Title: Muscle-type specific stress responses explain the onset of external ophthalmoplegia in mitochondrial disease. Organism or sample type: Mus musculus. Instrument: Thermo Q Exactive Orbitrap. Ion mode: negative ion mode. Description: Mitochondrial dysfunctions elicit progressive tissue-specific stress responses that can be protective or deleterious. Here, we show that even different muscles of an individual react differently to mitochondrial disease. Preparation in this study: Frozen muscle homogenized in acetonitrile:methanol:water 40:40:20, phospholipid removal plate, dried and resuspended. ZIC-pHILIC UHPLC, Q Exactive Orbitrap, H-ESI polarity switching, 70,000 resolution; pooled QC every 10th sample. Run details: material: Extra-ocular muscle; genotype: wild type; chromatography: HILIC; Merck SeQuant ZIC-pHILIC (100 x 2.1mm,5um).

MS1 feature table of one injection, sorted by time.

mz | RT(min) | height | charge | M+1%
72.009 | 3.27 | 2.1e5 | - | -
116.960 | 3.27 | 1.8e5 | - | -
93.035 | 3.29 | 1.9e5 | - | -
173.118 | 3.29 | 1.3e5 | - | -
213.078 | 3.33 | 2.1e5 | - | -
257.239 | 3.33 | 1.6e5 | - | -
89.025 | 3.35 | 4.6e6 | - | -
60.980 | 3.40 | 3.3e6 | - | -
188.986 | 3.40 | 2.7e6 | - | -
86.025 | 3.40 | 2.6e5 | - | -
201.113 | 3.42 | 2.6e5 | - | -
164.035 | 3.42 | 2.4e5 | - | -
133.051 | 3.42 | 2.0e5 | - | -
279.233 | 3.42 | 1.6e5 | - | -
158.925 | 3.44 | 3.0e5 | - | -
89.025 | 3.48 | 4.1e6 | - | -
98.025 | 3.48 | 1.9e5 | - | -
71.014 | 3.48 | 1.6e5 | - | -
255.226 | 3.50 | 1.9e5 | - | -
60.995 | 3.52 | 3.4e6 | - | -
60.981 | 3.54 | 3.6e6 | - | -
98.949 | 3.54 | 2.4e5 | - | -
60.988 | 3.58 | 1.1e6 | - | -
60.981 | 3.60 | 3.0e6 | - | -
90.028 | 3.60 | 1.9e5 | - | -
89.061 | 3.64 | 1.8e6 | - | -
73.030 | 3.68 | 5.4e5 | - | -
61.006 | 3.69 | 3.4e6 | - | -
297.244 | 3.69 | 2.0e5 | - | -
203.002 | 3.73 | 2.2e5 | - | -
75.026 | 3.75 | 1.1e6 | - | -
74.991 | 3.77 | 1.0e6 | - | -
116.072 | 3.77 | 1.7e5 | - | -
162.903 | 3.81 | 2.9e5 | - | -
281.249 | 3.83 | 1.8e5 | - | -
239.060 | 3.85 | 2.5e5 | - | -
116.929 | 3.87 | 2.0e5 | - | -
75.011 | 3.91 | 8.7e5 | - | -
75.012 | 3.91 | 4.4e5 | - | -
103.999 | 3.91 | 1.9e5 | - | -
75.015 | 3.91 | 1.7e5 | - | -
199.170 | 3.93 | 2.2e5 | - | -
313.079 | 3.93 | 1.7e5 | - | -
233.155 | 3.93 | 1.6e5 | - | -
165.041 | 3.95 | 2.9e5 | - | -
265.148 | 3.97 | 2.1e5 | - | -
224.866 | 3.97 | 1.3e5 | - | -
62.997 | 4.01 | 4.3e6 | - | -
171.139 | 4.01 | 2.0e5 | - | -
239.140 | 4.06 | 1.9e5 | - | -
142.958 | 4.06 | 1.4e5 | - | -
122.033 | 4.08 | 4.1e6 | - | -
61.005 | 4.08 | 3.9e6 | - | -
91.022 | 4.08 | 2.1e6 | - | -
60.988 | 4.08 | 6.9e5 | - | -
237.124 | 4.10 | 1.8e6 | 1 | 11
407.281 | 4.10 | 1.2e6 | - | -
185.082 | 4.10 | 9.6e5 | - | -
128.586 | 4.10 | 9.3e5 | - | -
227.140 | 4.10 | 7.3e5 | - | -
135.092 | 4.10 | 7.0e5 | - | -
241.073 | 4.10 | 5.8e5 | - | -
171.103 | 4.10 | 4.0e5 | - | -
114.937 | 4.10 | 3.1e5 | - | -
135.045 | 4.10 | 3.0e5 | - | -
178.051 | 4.12 | 4.9e6 | 1 | 10
243.160 | 4.12 | 4.8e6 | 1 | 11
128.084 | 4.12 | 4.2e6 | - | -
126.936 | 4.12 | 3.4e6 | - | -
143.071 | 4.12 | 3.0e6 | - | -
77.040 | 4.12 | 2.4e6 | - | -
171.066 | 4.12 | 2.4e6 | - | -
128.933 | 4.12 | 2.2e6 | - | -
133.087 | 4.12 | 2.2e6 | - | -
157.051 | 4.12 | 1.7e6 | - | -
190.054 | 4.12 | 1.6e6 | - | -
143.090 | 4.12 | 1.6e6 | - | -
257.176 | 4.12 | 1.5e6 | - | -
121.578 | 4.12 | 1.4e6 | - | -
186.114 | 4.12 | 1.4e6 | - | -
124.991 | 4.12 | 1.4e6 | - | -
151.040 | 4.12 | 1.4e6 | - | -
159.103 | 4.12 | 1.3e6 | - | -
145.087 | 4.12 | 1.3e6 | - | -
189.077 | 4.12 | 1.3e6 | - | -
150.097 | 4.12 | 1.1e6 | - | -
211.018 | 4.12 | 1.1e6 | - | -
199.097 | 4.12 | 9.9e5 | - | -
188.002 | 4.12 | 9.5e5 | - | -
93.035 | 4.12 | 9.2e5 | - | -
134.047 | 4.12 | 8.6e5 | - | -
131.071 | 4.12 | 8.4e5 | - | -
159.066 | 4.12 | 8.4e5 | - | -
187.109 | 4.12 | 8.0e5 | - | -
201.125 | 4.12 | 8.0e5 | - | -
127.077 | 4.12 | 7.5e5 | - | -
187.098 | 4.12 | 7.4e5 | - | -
99.009 | 4.12 | 7.3e5 | - | -
142.082 | 4.12 | 7.2e5 | - | -
176.039 | 4.12 | 7.1e5 | - | -
157.087 | 4.12 | 7.0e5 | - | -
144.067 | 4.12 | 6.8e5 | - | -
158.082 | 4.12 | 6.6e5 | - | -
233.103 | 4.12 | 6.3e5 | - | -
174.023 | 4.12 | 6.2e5 | - | -
301.202 | 4.12 | 5.9e5 | - | -
169.087 | 4.12 | 5.7e5 | - | -
215.093 | 4.12 | 5.7e5 | - | -
113.061 | 4.12 | 5.7e5 | - | -
183.103 | 4.12 | 5.5e5 | - | -
201.077 | 4.12 | 5.5e5 | - | -
143.035 | 4.12 | 5.5e5 | - | -
192.067 | 4.12 | 5.1e5 | - | -
173.082 | 4.12 | 5.1e5 | - | -
333.156 | 4.12 | 4.8e5 | - | -
133.051 | 4.12 | 4.7e5 | - | -
135.074 | 4.12 | 4.7e5 | - | -
237.091 | 4.12 | 4.6e5 | - | -
131.035 | 4.12 | 4.5e5 | - | -
157.105 | 4.12 | 4.5e5 | - | -
295.095 | 4.12 | 4.5e5 | - | -
251.114 | 4.12 | 4.4e5 | - | -
208.074 | 4.12 | 4.2e5 | - | -
363.106 | 4.12 | 4.0e5 | - | -
181.087 | 4.12 | 4.0e5 | - | -
271.155 | 4.12 | 3.8e5 | - | -
188.093 | 4.12 | 3.4e5 | - | -
308.163 | 4.12 | 3.3e5 | - | -
217.108 | 4.12 | 3.1e5 | - | -
148.041 | 4.12 | 3.0e5 | - | -
175.061 | 4.12 | 2.8e5 | - | -
161.082 | 4.12 | 2.8e5 | - | -
175.098 | 4.12 | 2.8e5 | - | -
155.071 | 4.12 | 2.7e5 | - | -
155.108 | 4.12 | 2.7e5 | - | -
313.106 | 4.12 | 2.6e5 | - | -
213.078 | 4.12 | 2.4e5 | - | -
141.092 | 4.12 | 1.7e5 | - | -
87.045 | 4.14 | 1.4e6 | - | -
188.072 | 4.14 | 1.4e6 | - | -
125.036 | 4.14 | 1.3e6 | - | -
73.030 | 4.14 | 1.1e6 | - | -
85.030 | 4.14 | 1.0e6 | - | -
201.113 | 4.14 | 9.0e5 | - | -
147.066 | 4.14 | 8.6e5 | - | -
231.135 | 4.14 | 7.2e5 | - | -
273.170 | 4.14 | 6.1e5 | - | -
287.186 | 4.14 | 6.1e5 | - | -
101.061 | 4.14 | 5.6e5 | - | -
173.045 | 4.14 | 5.3e5 | - | -
203.093 | 4.14 | 5.0e5 | - | -
180.034 | 4.14 | 5.0e5 | - | -
187.061 | 4.14 | 4.6e5 | - | -
75.045 | 4.14 | 3.3e5 | - | -
245.150 | 4.14 | 3.3e5 | - | -
259.155 | 4.14 | 3.2e5 | - | -
241.144 | 4.14 | 2.9e5 | - | -
71.014 | 4.14 | 2.7e5 | - | -
103.999 | 4.14 | 2.7e5 | - | -
241.083 | 4.14 | 2.4e5 | - | -
91.649 | 4.14 | 1.6e5 | - | -
98.025 | 4.14 | 1.3e5 | - | -
62.997 | 4.16 | 4.5e6 | - | -
114.069 | 4.16 | 2.3e6 | - | -
229.144 | 4.16 | 2.2e6 | - | -
175.072 | 4.16 | 1.9e6 | - | -
137.036 | 4.16 | 1.2e6 | - | -
217.119 | 4.16 | 8.7e5 | - | -
258.146 | 4.16 | 5.7e5 | - | -
207.087 | 4.16 | 4.9e5 | - | -
102.056 | 4.16 | 2.0e5 | - | -
114.571 | 4.16 | 1.7e5 | - | -
133.992 | 4.18 | 1.3e6 | - | -
211.038 | 4.18 | 1.5e5 | - | -
61.006 | 4.20 | 4.5e6 | - | -
192.034 | 4.20 | 4.5e5 | - | -
62.997 | 4.22 | 4.4e6 | - | -
58.030 | 4.22 | 3.8e5 | - | -
151.051 | 4.22 | 3.1e5 | - | -
122.025 | 4.24 | 6.1e5 | - | -
61.012 | 4.24 | 3.1e5 | - | -
59.997 | 4.24 | 1.9e5 | - | -
317.124 | 4.26 | 1.5e6 | 1 | 17
96.970 | 4.26 | 1.1e5 | - | -
61.006 | 4.28 | 4.3e6 | - | -
158.058 | 4.28 | 1.3e6 | 2 | 18
162.023 | 4.28 | 2.8e5 | - | -
117.020 | 4.28 | 1.7e5 | - | -
228.205 | 4.28 | 1.3e5 | - | -
197.058 | 4.30 | 2.0e6 | 1 | 12
60.998 | 4.30 | 1.2e6 | - | -
62.013 | 4.30 | 2.9e5 | - | -
172.098 | 4.30 | 1.8e5 | - | -
159.030 | 4.30 | 1.5e5 | - | -
115.040 | 4.32 | 2.9e6 | 1 | 9
103.040 | 4.32 | 1.5e6 | - | -
136.052 | 4.32 | 1.3e6 | - | -
213.078 | 4.32 | 2.0e5 | - | -
217.004 | 4.34 | 2.3e5 | - | -
113.036 | 4.34 | 2.0e5 | - | -
163.061 | 4.37 | 1.6e5 | - | -
119.071 | 4.39 | 2.9e6 | 1 | 9
353.146 | 4.39 | 7.9e5 | 1 | 19
249.090 | 4.39 | 1.8e5 | - | -
204.067 | 4.41 | 4.9e5 | - | -
212.002 | 4.45 | 4.8e6 | 1 | 10
227.129 | 4.45 | 2.2e5 | - | -
129.092 | 4.45 | 1.7e5 | - | -
90.028 | 4.45 | 1.6e5 | - | -
404.188 | 4.45 | 1.5e5 | - | -
116.072 | 4.51 | 2.0e5 | - | -
57.975 | 4.53 | 7.4e5 | - | -
187.098 | 4.53 | 1.6e5 | - | -
99.046 | 4.55 | 5.1e5 | - | -
143.035 | 4.55 | 2.1e5 | - | -
111.009 | 4.55 | 1.7e5 | - | -
131.071 | 4.57 | 3.4e5 | - | -
269.248 | 4.57 | 3.1e5 | - | -
187.061 | 4.57 | 2.2e5 | - | -
297.244 | 4.57 | 2.0e5 | - | -
156.013 | 4.61 | 2.1e5 | - | -
169.098 | 4.61 | 1.6e5 | - | -
437.214 | 4.63 | 7.4e5 | - | -
119.072 | 4.65 | 5.5e5 | - | -
132.012 | 4.69 | 1.4e5 | - | -
60.988 | 4.71 | 1.0e6 | - | -
60.998 | 4.71 | 1.0e6 | - | -
73.030 | 4.71 | 8.7e5 | - | -
61.005 | 4.73 | 4.6e6 | - | -
143.902 | 4.73 | 2.0e5 | - | -
309.113 | 4.73 | 1.9e5 | - | -
219.107 | 4.74 | 1.2e6 | - | -
146.082 | 4.74 | 1.9e5 | - | -
91.649 | 4.74 | 1.1e5 | - | -
145.051 | 4.76 | 1.3e6 | 1 | 10
281.099 | 4.76 | 3.9e5 | - | -
199.170 | 4.76 | 1.3e5 | - | -
330.087 | 4.78 | 8.3e5 | - | -
110.976 | 4.80 | 1.8e6 | - | -
180.034 | 4.80 | 2.2e5 | - | -
60.980 | 4.82 | 4.4e6 | - | -
241.217 | 4.82 | 1.8e5 | - | -
89.025 | 4.84 | 4.1e6 | - | -
426.286 | 4.86 | 4.0e5 | - | -
111.020 | 4.90 | 3.7e6 | - | -
130.051 | 4.90 | 3.4e5 | - | -
111.020 | 4.96 | 3.9e6 | - | -
107.061 | 4.96 | 3.7e5 | - | -
215.129 | 4.98 | 4.9e5 | - | -
117.020 | 4.98 | 4.6e5 | - | -
143.071 | 4.98 | 1.7e5 | - | -
61.006 | 5.00 | 3.2e6 | - | -
60.988 | 5.02 | 2.0e6 | - | -
189.004 | 5.02 | 2.2e5 | - | -
223.119 | 5.06 | 4.4e5 | - | -
60.021 | 5.06 | 2.4e5 | - | -
297.244 | 5.06 | 1.8e5 | - | -
166.018 | 5.08 | 2.3e6 | - | -
156.013 | 5.08 | 2.6e5 | - | -
203.104 | 5.08 | 2.3e5 | - | -
116.072 | 5.08 | 1.9e5 | - | -
129.092 | 5.12 | 2.1e5 | - | -
163.061 | 5.13 | 3.5e5 | - | -
130.087 | 5.15 | 3.3e5 | - | -
72.009 | 5.17 | 1.4e5 | - | -
266.089 | 5.21 | 2.9e6 | 1 | 12
533.186 | 5.23 | 6.5e5 | - | -
103.040 | 5.25 | 1.8e6 | - | -
135.044 | 5.25 | 4.3e5 | - | -
213.078 | 5.25 | 2.4e5 | - | -
142.051 | 5.27 | 2.7e5 | - | -
329.085 | 5.27 | 2.2e5 | - | -
169.098 | 5.27 | 2.0e5 | - | -
60.021 | 5.27 | 1.9e5 | - | -
60.980 | 5.29 | 4.7e6 | - | -
417.117 | 5.31 | 4.2e5 | - | -
362.087 | 5.31 | 1.8e5 | - | -
116.072 | 5.33 | 1.6e5 | - | -
60.981 | 5.37 | 4.9e6 | - | -
60.998 | 5.37 | 1.3e6 | - | -
61.006 | 5.39 | 4.0e6 | - | -
196.029 | 5.39 | 7.2e5 | - | -
94.991 | 5.39 | 6.6e5 | - | -
315.085 | 5.39 | 5.9e5 | - | -
60.009 | 5.41 | 4.3e5 | - | -
61.005 | 5.43 | 4.5e6 | - | -
60.980 | 5.43 | 4.0e6 | - | -
61.000 | 5.43 | 6.3e5 | - | -
199.038 | 5.43 | 1.6e5 | - | -
60.999 | 5.45 | 6.9e5 | - | -
285.074 | 5.45 | 1.6e5 | - | -
60.980 | 5.47 | 4.4e6 | - | -
61.006 | 5.47 | 2.1e6 | - | -
136.052 | 5.49 | 2.0e5 | - | -
86.025 | 5.49 | 2.0e5 | - | -
89.048 | 5.50 | 1.1e6 | - | -
181.051 | 5.52 | 1.0e6 | - | -
89.016 | 5.52 | 4.9e5 | - | -
60.930 | 5.54 | 2.7e5 | - | -
60.989 | 5.56 | 1.0e6 | - | -
60.998 | 5.56 | 8.1e5 | - | -
239.044 | 5.56 | 5.0e5 | - | -
61.006 | 5.58 | 4.2e6 | - | -
178.018 | 5.58 | 5.3e5 | - | -
206.057 | 5.58 | 2.5e5 | - | -
61.006 | 5.60 | 3.6e6 | - | -
60.980 | 5.62 | 4.1e6 | - | -
251.104 | 5.62 | 2.2e5 | - | -
160.062 | 5.64 | 3.9e5 | - | -
91.040 | 5.64 | 2.7e5 | - | -
61.006 | 5.66 | 4.2e6 | - | -
60.021 | 5.66 | 1.8e5 | - | -
62.997 | 5.74 | 4.3e6 | - | -
89.007 | 5.76 | 2.6e5 | - | -
89.043 | 5.76 | 2.5e5 | - | -
269.249 | 5.76 | 2.3e5 | - | -
62.997 | 5.80 | 4.1e6 | - | -
60.980 | 5.80 | 4.1e6 | - | -
89.002 | 5.82 | 4.1e6 | - | -
61.005 | 5.82 | 2.4e6 | - | -
60.998 | 5.82 | 7.6e5 | - | -
89.048 | 5.84 | 2.3e6 | - | -
89.002 | 5.86 | 4.1e6 | - | -
61.006 | 5.90 | 3.9e6 | - | -
112.052 | 5.90 | 2.5e6 | - | -
186.046 | 5.90 | 2.3e6 | - | -
73.030 | 5.97 | 2.2e5 | - | -
87.009 | 5.99 | 1.5e6 | - | -
253.129 | 5.99 | 5.0e5 | - | -
60.980 | 6.01 | 3.8e6 | - | -
89.034 | 6.01 | 7.7e5 | - | -
91.031 | 6.01 | 4.2e5 | - | -
130.087 | 6.01 | 2.8e5 | - | -
89.048 | 6.03 | 2.9e6 | - | -
179.056 | 6.03 | 9.3e5 | - | -
60.981 | 6.05 | 3.3e6 | - | -
71.014 | 6.05 | 1.0e6 | - | -
221.012 | 6.05 | 3.1e5 | - | -
169.098 | 6.07 | 2.1e5 | - | -
61.005 | 6.09 | 3.3e6 | - | -
60.990 | 6.09 | 1.2e6 | - | -
60.988 | 6.09 | 8.2e5 | - | -
199.038 | 6.11 | 4.9e5 | - | -
101.025 | 6.11 | 3.5e5 | - | -
60.980 | 6.13 | 3.8e6 | - | -
89.028 | 6.13 | 3.5e6 | - | -
89.048 | 6.13 | 2.1e6 | - | -
61.006 | 6.13 | 1.8e6 | - | -
89.003 | 6.15 | 2.5e6 | - | -
289.140 | 6.15 | 4.1e5 | - | -
115.040 | 6.17 | 2.8e5 | - | -
206.057 | 6.17 | 2.2e5 | - | -
103.040 | 6.19 | 1.2e6 | - | -
236.005 | 6.19 | 4.8e5 | - | -
153.555 | 6.19 | 2.6e5 | - | -
145.051 | 6.21 | 2.7e5 | - | -
63.992 | 6.21 | 2.3e5 | - | -
117.056 | 6.21 | 1.7e5 | - | -
94.981 | 6.23 | 1.0e6 | - | -
339.051 | 6.23 | 6.9e5 | - | -
61.975 | 6.23 | 2.4e5 | - | -
116.072 | 6.23 | 2.0e5 | - | -
102.056 | 6.23 | 1.5e5 | - | -
342.122 | 6.27 | 2.7e5 | - | -
62.997 | 6.30 | 4.7e6 | - | -
435.089 | 6.32 | 7.5e5 | 1 | 38
279.039 | 6.32 | 2.1e5 | - | -
243.062 | 6.34 | 4.1e6 | 1 | 11
135.071 | 6.34 | 6.6e5 | - | -
198.062 | 6.34 | 6.2e5 | - | -
225.098 | 6.34 | 6.0e5 | - | -
69.035 | 6.34 | 3.8e5 | - | -
408.141 | 6.34 | 3.3e5 | - | -
87.045 | 6.36 | 4.2e6 | 1 | 5
179.056 | 6.36 | 9.0e5 | - | -
487.132 | 6.36 | 6.0e5 | - | -
300.145 | 6.36 | 2.7e5 | - | -
154.087 | 6.36 | 1.6e5 | - | -
413.087 | 6.38 | 3.3e5 | - | -
357.089 | 6.38 | 1.9e5 | - | -
156.013 | 6.38 | 1.5e5 | - | -
119.035 | 6.40 | 6.2e5 | - | -
72.993 | 6.40 | 5.7e5 | - | -
271.140 | 6.40 | 5.3e5 | - | -
328.045 | 6.40 | 5.2e5 | - | -
195.087 | 6.40 | 3.5e5 | - | -
243.124 | 6.40 | 2.2e5 | - | -
169.018 | 6.42 | 3.5e6 | 1 | 7
196.083 | 6.42 | 1.2e6 | - | -
126.905 | 6.42 | 8.8e5 | - | -
135.072 | 6.42 | 5.6e5 | - | -
135.108 | 6.42 | 4.8e5 | - | -
58.006 | 6.42 | 4.4e5 | - | -
171.043 | 6.42 | 3.1e5 | - | -
115.077 | 6.42 | 3.0e5 | - | -
55.019 | 6.42 | 1.9e5 | - | -
265.148 | 6.42 | 1.6e5 | - | -
71.014 | 6.44 | 1.4e6 | - | -
85.030 | 6.44 | 1.3e6 | - | -
135.072 | 6.44 | 5.3e5 | - | -
